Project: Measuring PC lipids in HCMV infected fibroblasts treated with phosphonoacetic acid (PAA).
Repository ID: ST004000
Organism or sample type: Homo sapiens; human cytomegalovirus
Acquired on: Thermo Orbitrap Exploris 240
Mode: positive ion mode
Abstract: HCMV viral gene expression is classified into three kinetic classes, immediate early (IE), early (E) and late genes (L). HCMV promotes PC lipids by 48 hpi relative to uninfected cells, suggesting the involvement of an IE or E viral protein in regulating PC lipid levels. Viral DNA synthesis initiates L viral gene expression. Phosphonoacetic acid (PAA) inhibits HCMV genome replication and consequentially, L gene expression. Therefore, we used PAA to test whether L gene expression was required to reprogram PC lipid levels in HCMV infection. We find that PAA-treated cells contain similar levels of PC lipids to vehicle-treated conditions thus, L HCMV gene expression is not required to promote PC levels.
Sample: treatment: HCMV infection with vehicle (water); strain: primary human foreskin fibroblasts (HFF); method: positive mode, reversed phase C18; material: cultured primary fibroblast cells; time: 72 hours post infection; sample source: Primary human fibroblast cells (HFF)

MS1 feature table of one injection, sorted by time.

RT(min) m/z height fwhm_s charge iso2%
18.38 564.4254 7.8e4 14 - -
18.38 712.4862 6.7e4 10 - -
18.38 226.1589 6.5e4 13 - -
18.39 212.2009 3.9e5 629 - -
18.39 558.4515 9.2e4 65 - -
18.39 908.2581 7.4e4 75 - -
18.39 422.3263 7.2e4 8 - -
18.39 533.4031 6.6e4 8 - -
18.41 240.2323 9.7e4 29 - -
18.41 237.1961 8.7e4 23 - -
18.41 224.2009 6.8e4 12 - -
18.43 578.4413 8.4e4 57 - -
18.46 512.4154 8.0e4 40 - -
18.51 908.2581 6.7e4 8 - -
18.52 691.4046 9.0e4 20 - -
18.52 733.4520 8.5e4 57 - -
18.52 217.1071 8.4e4 54 - -
18.54 274.2741 1.4e5 5 - -
18.54 566.8885 7.1e4 12 - -
18.55 352.8977 7.5e4 17 - -
18.57 544.1376 1.0e5 12 - -
18.57 545.4393 9.1e4 26 - -
18.57 357.3185 7.2e4 12 - -
18.57 304.2288 6.6e4 14 - -
18.59 422.3266 8.7e4 4 - -
18.62 419.3155 1.1e5 44 - -
18.62 298.2113 8.0e4 38 - -
18.63 520.4357 7.9e4 69 - -
18.68 438.3786 1.1e5 19 - -
18.68 574.4464 1.0e5 15 - -
18.68 512.4153 1.0e5 19 - -
18.68 515.8914 6.9e4 5 - -
18.70 779.5574 6.5e4 8 - -
18.72 556.4417 8.9e4 37 - -
18.72 612.1824 7.4e4 18 - -
18.73 489.3128 8.6e4 40 - -
18.73 712.4863 7.2e4 20 - -
18.73 835.2394 6.5e4 4 - -
18.75 872.6511 1.2e5 103 - -
18.75 221.1172 9.7e4 15 - -
